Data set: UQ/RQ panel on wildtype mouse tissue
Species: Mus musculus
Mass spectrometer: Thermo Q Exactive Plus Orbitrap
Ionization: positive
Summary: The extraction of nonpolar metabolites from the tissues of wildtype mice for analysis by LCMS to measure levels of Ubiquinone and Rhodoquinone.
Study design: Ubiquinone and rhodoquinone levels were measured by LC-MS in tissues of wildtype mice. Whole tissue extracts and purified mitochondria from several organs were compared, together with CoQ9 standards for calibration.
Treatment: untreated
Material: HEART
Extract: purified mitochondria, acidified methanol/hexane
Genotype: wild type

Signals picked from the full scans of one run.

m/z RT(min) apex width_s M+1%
798.684 5.19 2.3e4 4 -
703.413 5.19 2.1e4 30 -
683.625 5.19 2.0e4 6 -
676.669 5.19 1.9e4 8 -
687.540 5.19 1.9e4 8 -
806.574 5.19 1.7e4 6 -
778.712 5.19 1.5e4 5 -
853.735 5.21 4.4e4 7 71
836.741 5.21 2.6e4 15 -
956.797 5.21 1.7e4 5 -
828.703 5.21 1.7e4 7 -
699.616 5.21 1.6e4 6 -
997.728 5.22 3.9e4 2 70
676.655 5.22 1.6e4 18 -
746.688 5.22 1.6e4 10 63
908.235 5.22 1.6e4 7 -
824.650 5.23 3.6e4 2 -
930.733 5.23 3.4e4 6 -
889.763 5.23 2.9e4 7 -
909.688 5.23 2.4e4 8 -
931.719 5.23 2.3e4 8 -
865.691 5.23 2.1e4 9 -
808.722 5.23 2.0e4 16 -
848.784 5.23 2.0e4 10 -
782.704 5.23 1.8e4 12 -
814.648 5.24 2.3e4 6 -
834.737 5.24 2.3e4 5 49
750.728 5.24 2.3e4 4 -
800.668 5.24 2.1e4 4 -
971.259 5.24 1.6e4 6 -
794.707 5.25 3.1e4 7 -
902.728 5.25 3.0e4 10 -
755.682 5.25 2.5e4 18 -
793.591 5.25 2.3e4 4 -
783.697 5.25 1.9e4 18 -
649.427 5.25 1.9e4 8 -
778.730 5.25 1.9e4 12 -
731.498 5.25 1.8e4 4 -
757.671 5.25 1.7e4 5 -
697.648 5.25 1.6e4 11 -
726.452 5.25 1.6e4 5 -
879.604 5.26 1.6e4 9 -
938.762 5.27 3.7e4 7 -
891.697 5.27 3.0e4 9 -
713.653 5.27 2.4e4 9 -
604.619 5.27 2.1e4 5 -
699.405 5.27 1.9e4 7 -
908.783 5.27 1.8e4 4 -
674.507 5.27 1.6e4 15 -
911.729 5.28 5.3e4 10 -
906.784 5.28 5.1e4 6 -
624.632 5.28 4.0e4 10 49
768.679 5.28 3.8e4 9 70
937.741 5.28 3.7e4 30 -
799.648 5.28 2.7e4 4 -
881.752 5.28 2.1e4 6 -
956.759 5.28 1.8e4 5 -
644.618 5.29 4.6e4 6 59
838.728 5.29 4.3e4 6 -
916.738 5.29 3.7e4 5 -
843.675 5.29 3.4e4 5 76
839.717 5.29 3.1e4 6 -
926.766 5.29 2.4e4 12 -
872.751 5.29 2.2e4 15 -
899.745 5.29 2.0e4 7 -
649.438 5.29 1.7e4 9 -
850.766 5.29 1.5e4 5 -
786.698 5.30 3.9e4 4 66
817.652 5.30 3.7e4 4 -
932.797 5.30 3.7e4 7 -
773.622 5.30 2.3e4 6 -
965.670 5.30 1.6e4 6 -
658.615 5.30 1.6e4 7 -
912.752 5.31 4.9e4 7 -
696.655 5.31 3.0e4 24 -
971.775 5.31 3.0e4 11 -
702.659 5.31 2.3e4 4 -
793.601 5.31 2.3e4 3 -
681.666 5.31 2.1e4 13 -
950.726 5.31 2.1e4 5 -
900.766 5.31 2.1e4 8 -
795.701 5.31 1.9e4 4 -
952.759 5.31 1.8e4 7 90
849.271 5.31 1.5e4 3 -
655.602 5.32 5.8e4 7 -
946.748 5.32 3.4e4 10 -
885.709 5.32 3.3e4 22 -
678.678 5.32 3.2e4 17 42
949.702 5.32 3.1e4 7 -
925.756 5.32 2.7e4 7 -
936.727 5.32 2.7e4 7 -
748.698 5.32 2.3e4 15 -
774.597 5.32 2.3e4 7 -
922.732 5.32 2.2e4 6 -
850.266 5.32 2.0e4 4 52
731.508 5.32 1.9e4 2 -
703.660 5.32 1.9e4 8 -
848.276 5.32 1.8e4 4 100
837.579 5.32 1.7e4 8 -
627.466 5.32 1.6e4 4 -
